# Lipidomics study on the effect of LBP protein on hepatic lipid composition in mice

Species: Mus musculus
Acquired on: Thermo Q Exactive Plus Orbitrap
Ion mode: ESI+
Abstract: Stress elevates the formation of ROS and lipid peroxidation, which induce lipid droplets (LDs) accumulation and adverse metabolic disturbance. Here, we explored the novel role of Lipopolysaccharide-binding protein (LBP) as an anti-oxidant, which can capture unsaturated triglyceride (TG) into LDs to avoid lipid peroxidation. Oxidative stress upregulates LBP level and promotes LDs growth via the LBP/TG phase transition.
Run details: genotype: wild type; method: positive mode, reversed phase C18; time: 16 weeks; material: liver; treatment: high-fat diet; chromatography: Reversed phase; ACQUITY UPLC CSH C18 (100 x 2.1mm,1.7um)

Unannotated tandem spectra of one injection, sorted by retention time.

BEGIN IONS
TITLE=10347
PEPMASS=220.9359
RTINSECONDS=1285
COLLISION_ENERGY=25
90.9776 100
END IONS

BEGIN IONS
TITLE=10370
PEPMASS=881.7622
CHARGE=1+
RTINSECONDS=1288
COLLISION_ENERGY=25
81.0700 2
95.0868 2
97.9712 2
153.9815 2
201.9768 2
265.2556 2
577.5273 5
579.5312 3
580.5427 7
599.5039 7
608.5768 3
625.5225 7
753.1706 2
881.7589 100
END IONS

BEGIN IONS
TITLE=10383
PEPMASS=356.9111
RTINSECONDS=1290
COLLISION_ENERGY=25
75.8736 11
90.9779 79
123.1174 9
220.9352 100
244.9017 12
288.9224 36
END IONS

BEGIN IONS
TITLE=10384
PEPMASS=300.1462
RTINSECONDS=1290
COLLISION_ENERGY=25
103.8920 2
109.1022 3
121.1019 2
133.0862 2
216.9511 5
234.9616 7
247.1669 2
250.9453 2
276.8731 2
300.1457 100
END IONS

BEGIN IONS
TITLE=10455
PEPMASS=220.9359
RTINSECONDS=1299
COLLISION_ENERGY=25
90.9776 100
END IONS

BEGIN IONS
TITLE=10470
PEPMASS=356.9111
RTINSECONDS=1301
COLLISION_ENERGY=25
90.9776 66
95.0860 9
110.9286 10
220.9355 100
226.8922 14
244.9029 17
288.9223 33
306.8748 9
311.2952 10
321.0837 8
END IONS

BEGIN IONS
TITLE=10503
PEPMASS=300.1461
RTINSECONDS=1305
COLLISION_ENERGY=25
95.0862 2
97.1016 5
108.0891 2
110.9351 3
133.0872 3
144.8404 2
216.9510 3
234.9615 7
246.2309 3
264.2418 3
300.1456 100
END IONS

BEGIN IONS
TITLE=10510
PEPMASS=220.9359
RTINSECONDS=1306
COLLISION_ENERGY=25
90.9777 100
END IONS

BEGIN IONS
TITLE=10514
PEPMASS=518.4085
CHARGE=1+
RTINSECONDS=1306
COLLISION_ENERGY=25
189.1131 27
195.9785 22
227.1282 60
245.1397 64
313.2744 79
325.3080 20
483.3720 100
END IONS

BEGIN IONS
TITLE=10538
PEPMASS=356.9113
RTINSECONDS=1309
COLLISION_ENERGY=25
90.9776 74
95.0865 11
220.9357 100
226.8935 10
244.9028 15
288.9229 48
310.9028 10
END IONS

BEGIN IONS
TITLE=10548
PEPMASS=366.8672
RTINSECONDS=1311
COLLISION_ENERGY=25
88.1134 9
90.9777 100
93.9254 10
146.1769 7
164.9217 9
220.9361 34
280.7723 8
318.3732 8
END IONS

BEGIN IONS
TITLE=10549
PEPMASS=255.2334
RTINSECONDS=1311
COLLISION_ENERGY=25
81.0708 77
83.0864 59
93.0707 46
95.0867 77
97.0654 56
97.1021 65
98.9853 39
107.0867 47
109.1020 70
111.0454 73
121.1018 58
123.1179 55
135.1174 91
137.1339 41
149.1336 100
151.1128 35
155.1813 36
163.1487 50
167.1077 62
177.0924 35
195.1038 43
219.1404 50
219.1740 35
219.2119 88
237.1849 85
255.2318 83
END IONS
